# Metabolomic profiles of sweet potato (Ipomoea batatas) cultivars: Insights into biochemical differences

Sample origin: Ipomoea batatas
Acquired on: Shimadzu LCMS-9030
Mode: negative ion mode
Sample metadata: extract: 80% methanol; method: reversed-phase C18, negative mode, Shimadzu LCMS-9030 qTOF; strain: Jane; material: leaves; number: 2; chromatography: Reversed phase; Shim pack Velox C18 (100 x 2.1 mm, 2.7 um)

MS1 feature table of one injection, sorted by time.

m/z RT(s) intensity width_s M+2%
443.1928 205 2.2e3 5 -
413.1672 205 1.9e3 8 -
717.1661 205 9.0e2 4 -
157.0504 205 1.0e3 5 -
346.1142 205 1.1e3 4 -
431.2154 205 1.1e3 5 -
409.0768 206 1.5e3 6 -
337.0934 206 9.1e2 5 -
357.1193 206 1.5e3 8 -
399.0382 206 9.2e2 4 -
423.0875 207 1.1e3 5 -
391.0643 207 1.0e3 4 -
515.1324 207 2.3e3 3 -
545.1507 207 1.3e3 4 -
351.1296 207 1.1e3 4 -
473.1306 207 1.6e3 4 -
353.1995 207 1.5e3 1 -
233.0668 207 9.1e2 4 -
586.6381 207 9.0e2 5 -
439.2125 207 2.6e3 4 -
383.0990 207 2.2e3 4 -
467.0140 207 1.0e3 1 -
246.0772 207 8.9e2 4 -
466.0205 208 1.5e3 4 -
501.1318 208 1.0e3 5 -
467.1249 208 1.4e3 4 -
689.1378 208 1.2e3 6 -
397.1079 208 9.2e2 4 -
423.0925 208 1.5e3 7 -
297.0625 208 1.1e3 4 -
225.0615 208 1.1e3 25 -
417.1047 208 8.9e2 3 -
371.0973 209 2.7e3 3 -
545.1362 209 1.0e3 2 -
693.1619 209 1.2e3 8 -
549.1265 209 1.1e3 6 -
347.1353 209 1.8e3 3 -
207.0510 209 1.2e3 4 -
467.0176 209 1.0e3 5 -
636.1405 209 2.3e3 6 -
327.0523 209 9.5e2 6 -
379.1608 209 8.9e2 4 -
555.1129 210 3.5e3 3 -
662.1312 210 2.0e3 5 -
457.1357 210 2.8e3 5 -
822.2040 210 1.2e3 8 -
463.1472 210 9.2e2 3 -
597.1736 210 1.5e3 4 -
533.2897 210 1.0e3 4 -
353.2211 210 3.5e3 7 -
307.0688 210 1.9e3 5 -
354.5139 210 1.1e3 4 -
533.2411 210 1.0e3 3 -
458.1394 210 8.8e2 5 -
376.0736 211 2.7e3 5 -
909.2088 211 2.3e3 5 -
971.2463 211 1.0e3 3 -
441.1619 211 2.9e3 5 -
533.2567 211 2.2e3 1 -
659.1620 211 1.8e3 4 -
437.0417 211 1.2e3 7 -
675.0887 211 2.5e3 4 -
681.1480 211 1.4e3 4 -
836.1840 211 1.4e3 13 -
354.3443 211 2.1e3 3 -
761.1014 211 1.8e3 3 -
751.1483 211 2.5e3 4 -
353.3296 211 2.0e3 2 -
354.2771 211 1.4e3 5 -
839.2063 211 1.3e3 8 -
353.4162 211 1.3e3 4 -
354.4326 211 1.2e3 5 -
353.4430 211 9.7e2 3 -
658.1571 212 3.5e3 4 -
354.2084 212 2.5e3 5 -
354.3259 212 1.2e3 4 -
533.2752 212 1.0e3 4 -
461.1667 212 2.5e3 4 -
760.0960 212 2.2e3 3 -
353.7248 212 1.9e3 2 -
357.0604 212 2.0e3 7 -
353.4857 212 1.9e3 5 -
354.2318 212 1.8e3 5 -
353.7876 212 1.4e3 3 -
354.3661 212 1.3e3 5 -
355.2051 212 1.3e3 5 -
354.3896 212 1.2e3 4 -
354.7469 212 9.9e2 5 -
660.1621 212 9.2e2 2 -
731.1717 212 2.9e3 4 -
708.3303 212 2.2e3 1 -
353.5552 212 2.0e3 3 -
745.1362 212 1.8e3 3 -
353.9233 212 1.2e3 3 -
353.6220 212 1.1e3 4 -
354.4579 212 1.1e3 5 -
354.8128 212 8.8e2 5 -
715.1707 213 3.1e3 5 -
708.3695 213 1.5e3 3 -
354.4839 213 1.2e3 5 -
